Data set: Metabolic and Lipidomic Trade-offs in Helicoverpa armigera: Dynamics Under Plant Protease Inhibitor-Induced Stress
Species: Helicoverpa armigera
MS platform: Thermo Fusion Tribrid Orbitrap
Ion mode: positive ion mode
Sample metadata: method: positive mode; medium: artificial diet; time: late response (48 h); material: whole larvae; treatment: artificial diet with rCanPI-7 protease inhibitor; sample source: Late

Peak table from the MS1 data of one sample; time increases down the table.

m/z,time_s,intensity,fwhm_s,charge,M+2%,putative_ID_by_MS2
874.852,891,2.1e6,12,-,-,
218.699,891,1.4e6,15,-,-,
874.787,894,1.2e9,15,1,-,
900.802,894,5.9e8,15,1,-,
926.818,894,1.2e7,14,1,-,TG 56:5; C59H104O6 [M+NH4]+
601.519,894,4.5e6,12,1,-,C39H70O5 [M+H-H2O]+
575.504,894,2.6e6,15,1,-,C37H68O5 [M+H-H2O]+
901.858,894,1.8e6,12,-,-,
218.946,894,1.4e6,15,-,-,
874.747,896,9.5e6,12,1,-,
874.737,896,8.7e6,15,1,-,
875.739,896,4.6e6,17,-,-,
900.749,896,3.4e6,19,1,-,
218.695,896,2.3e6,15,2,-,
874.865,898,1.3e6,15,-,-,
836.771,899,9.5e6,10,1,17,TG 49:1; C52H98O6 [M+NH4]+
879.741,899,6.8e6,17,1,25,C55H100O6 [M+Na]+
905.757,899,4.2e6,17,1,-,
888.802,901,4.1e7,8,1,23,
862.787,901,3.6e7,8,1,19,
914.818,901,1.1e7,8,1,-,TG 55:4; C58H104O6 [M+NH4]+
577.519,906,3.7e6,19,1,-,C37H69O4+
876.802,908,8.1e8,21,1,-,TG 52:2; C55H102O6 [M+NH4]+
850.787,908,1.9e8,19,1,18,
877.855,908,2.1e6,19,-,-,
902.817,909,2.6e8,17,1,-,
876.752,909,5.9e6,19,1,20,
750.734,909,3.3e6,12,1,-,
825.775,909,3.0e6,19,1,8,
603.535,909,1.9e6,17,-,-,C39H71O4+
928.833,911,2.0e7,17,1,-,
876.762,911,6.4e6,10,1,18,
877.754,911,3.8e6,14,1,-,
876.737,911,2.2e6,19,1,-,
902.764,911,1.9e6,12,1,-,
219.199,911,1.8e6,17,2,-,
876.723,911,1.5e6,14,-,-,
850.738,911,1.4e6,17,1,-,
890.818,916,2.7e7,14,1,-,TG 53:2; C56H104O6 [M+NH4]+
864.803,916,1.4e7,14,1,21,TG 51:1; C54H102O6 [M+NH4]+
881.757,916,7.5e6,31,1,-,C55H102O6 [M+Na]+
907.773,916,2.7e6,29,1,-,C57H104O6 [M+Na]+
855.742,916,2.0e6,35,1,20,
916.833,918,1.7e7,14,1,-,TG 55:3; C58H106O6 [M+NH4]+
942.848,918,1.4e6,14,1,-,TG 57:4; C60H108O6 [M+NH4]+
878.816,925,2.5e8,16,1,16,
904.833,925,1.9e8,16,1,-,TG 54:2; C57H106O6 [M+NH4]+
930.849,927,4.5e7,16,1,-,
883.773,927,4.0e6,30,-,-,C55H104O6 [M+Na]+
909.789,927,3.5e6,30,-,-,C57H106O6 [M+Na]+
956.865,928,1.3e7,14,1,-,TG 58:4; C61H110O6 [M+NH4]+
778.766,928,2.7e6,12,1,18,
892.834,932,1.1e7,16,1,20,TG 53:1; C56H106O6 [M+NH4]+
884.776,932,2.3e6,32,1,-,
918.849,934,1.6e7,14,1,-,TG 55:2; C58H108O6 [M+NH4]+
910.792,934,2.3e6,30,-,-,
944.865,935,3.9e6,12,1,-,TG 57:3; C60H110O6 [M+NH4]+
970.881,937,2.9e6,12,1,-,TG 59:4; C62H112O6 [M+NH4]+
906.847,941,5.2e7,14,1,18,TG 54:1; C57H108O6 [M+NH4]+
932.865,941,5.2e7,14,1,-,
911.804,941,2.5e6,20,-,-,
958.880,943,2.8e7,14,1,-,TG 58:3; C61H112O6 [M+NH4]+
984.896,946,8.4e6,15,1,-,TG 60:4; C63H114O6 [M+NH4]+
937.820,946,2.7e6,20,1,-,
806.797,946,2.7e6,13,1,16,
963.836,946,1.8e6,18,1,-,C61H112O6 [M+Na]+
912.808,946,1.6e6,20,-,-,
920.865,950,5.4e6,13,1,20,TG 55:1; C58H110O6 [M+NH4]+
946.880,952,4.8e6,13,1,-,TG 57:2; C60H112O6 [M+NH4]+
972.896,952,4.2e6,13,1,-,TG 59:3; C62H114O6 [M+NH4]+
1012.928,955,2.1e6,16,-,-,TG 62:4; C65H118O6 [M+NH4]+
934.880,959,2.3e7,15,1,20,
960.896,961,2.3e7,15,1,-,TG 58:2; C61H114O6 [M+NH4]+
986.912,961,1.3e7,13,1,-,TG 60:3; C63H116O6 [M+NH4]+
965.851,961,3.3e6,16,1,-,
939.836,961,2.7e6,18,1,23,C59H112O6 [M+Na]+
1013.930,961,1.5e6,18,-,-,
991.867,963,1.6e6,15,1,-,C63H116O6 [M+Na]+
834.828,966,2.5e6,11,1,18,
974.912,970,2.8e6,13,1,-,TG 59:2; C62H116O6 [M+NH4]+
948.896,970,2.8e6,13,1,25,TG 57:1; C60H114O6 [M+NH4]+
962.912,977,1.2e7,13,1,24,TG 58:1; C61H116O6 [M+NH4]+
988.927,977,4.9e6,15,1,27,C63H118O6 [M+NH4]+
1014.944,977,1.4e6,18,1,-,TG 62:3; C65H120O6 [M+NH4]+
967.867,979,2.3e6,15,1,24,C61H116NaO6+
